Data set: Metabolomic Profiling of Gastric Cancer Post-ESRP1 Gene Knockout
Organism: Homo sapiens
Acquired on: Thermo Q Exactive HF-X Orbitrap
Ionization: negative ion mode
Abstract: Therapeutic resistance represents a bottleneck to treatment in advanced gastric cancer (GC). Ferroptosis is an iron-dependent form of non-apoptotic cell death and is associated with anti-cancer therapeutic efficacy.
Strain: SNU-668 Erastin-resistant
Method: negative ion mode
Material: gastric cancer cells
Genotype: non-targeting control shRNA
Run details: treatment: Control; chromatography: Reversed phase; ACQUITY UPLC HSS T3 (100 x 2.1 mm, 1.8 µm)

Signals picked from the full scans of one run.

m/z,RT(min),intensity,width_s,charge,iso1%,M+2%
470.832,7.43,6.5e6,4,-,-,-
175.968,7.43,5.9e6,4,1,17,-
586.810,7.43,5.5e6,3,-,-,-
152.943,7.43,4.8e6,5,-,-,-
283.914,7.43,4.3e6,3,-,-,-
306.939,7.43,4.1e6,3,-,-,-
471.833,7.43,3.9e6,4,-,-,-
587.811,7.43,3.7e6,3,-,-,-
252.901,7.44,1.4e8,4,1,26,90
158.978,7.44,9.8e7,3,1,2,15
262.930,7.44,7.7e7,3,1,27,61
272.959,7.44,4.3e7,2,1,25,24
256.895,7.44,4.0e7,3,1,17,13
279.920,7.44,3.4e7,4,1,25,61
376.910,7.44,2.1e7,3,-,-,-
366.881,7.44,1.9e7,4,-,-,-
378.907,7.44,1.4e7,3,1,39,30
386.939,7.44,1.4e7,2,1,40,49
159.978,7.44,1.3e7,3,1,11,-
266.924,7.44,9.2e6,3,1,14,-
482.858,7.44,8.7e6,3,-,-,-
120.954,7.44,8.2e6,5,1,14,45
480.861,7.44,7.1e6,3,-,-,-
289.949,7.44,6.8e6,3,1,27,31
490.890,7.44,5.9e6,2,-,-,-
234.935,7.44,5.2e6,3,-,-,-
492.887,7.44,5.1e6,2,-,-,-
483.859,7.44,4.6e6,3,-,-,-
481.862,7.44,4.4e6,3,-,-,-
588.808,7.44,4.1e6,3,1,55,49
596.839,7.44,4.1e6,2,1,59,50
484.856,7.44,4.0e6,3,1,47,38
224.906,7.45,7.8e6,5,1,26,88
130.983,7.45,6.8e6,3,1,14,15
162.842,7.47,2.2e7,3,-,-,-
110.925,7.47,1.4e7,12,-,-,-
166.835,7.47,9.3e6,3,-,-,-
161.841,7.47,5.7e6,4,-,-,-
163.839,7.47,4.1e6,8,-,-,-
159.844,7.47,4.0e6,3,-,-,-
168.831,7.47,3.9e6,4,-,-,-
164.839,7.47,2.1e7,3,-,-,-
170.832,7.48,1.3e7,4,1,5,54
168.835,7.48,8.8e6,4,-,-,-
312.794,7.48,4.2e6,5,-,-,-
160.841,7.49,8.8e7,12,-,-,-
162.838,7.49,8.7e7,11,-,-,-
232.843,7.49,2.9e7,8,1,27,-
236.838,7.49,2.8e7,8,-,-,-
238.835,7.49,1.0e7,8,-,-,-
310.797,7.49,4.7e6,5,-,-,-
318.734,7.51,4.2e6,8,1,36,-
234.840,7.51,4.6e7,8,1,25,-
164.835,7.51,2.7e7,11,-,-,-
261.860,7.51,8.8e6,8,1,19,45
158.846,7.51,6.6e6,11,-,-,-
237.838,7.51,5.7e6,7,-,-,-
320.731,7.51,5.3e6,8,1,34,71
302.765,7.51,4.9e6,5,-,-,-
300.768,7.51,4.2e6,6,-,-,-
259.862,7.52,6.7e6,8,1,26,-
228.806,7.52,5.0e6,9,1,22,26
224.811,7.53,1.5e7,10,1,24,79
222.814,7.53,8.2e6,8,1,26,5
92.927,7.54,5.7e6,5,-,-,-
182.929,7.55,5.5e7,11,1,13,45
134.894,7.56,8.5e6,13,-,-,-
209.948,7.57,2.9e7,12,-,-,-
153.868,7.57,1.5e7,13,-,-,-
155.865,7.57,1.0e7,12,-,-,-
211.946,7.57,4.6e6,11,-,-,-
94.924,7.57,4.4e6,6,-,-,-
174.839,7.60,3.9e6,11,-,-,-
92.927,7.61,6.3e6,5,-,-,-
89.023,7.62,1.3e7,12,-,-,-
80.974,7.66,7.6e6,7,-,-,-
91.003,7.67,5.2e7,2,-,-,-
89.023,7.67,1.2e7,2,-,-,-
91.003,7.68,4.5e7,3,-,-,-
92.927,7.68,5.9e6,3,-,-,-
92.927,7.72,5.9e6,3,-,-,-
91.003,7.79,4.4e7,1,-,-,-
80.974,7.80,4.2e6,3,-,-,-
92.927,7.80,5.6e6,7,-,-,-
91.003,7.81,4.2e7,1,-,-,-
80.974,7.84,4.0e6,4,-,-,-
96.959,7.87,3.9e6,3,-,-,-
158.978,7.89,1.9e7,7,-,-,-
80.974,7.97,5.5e6,2,-,-,-
91.003,7.97,4.6e7,1,-,-,-
110.925,7.97,3.9e6,1,-,-,-
80.974,7.98,4.9e6,1,-,-,-
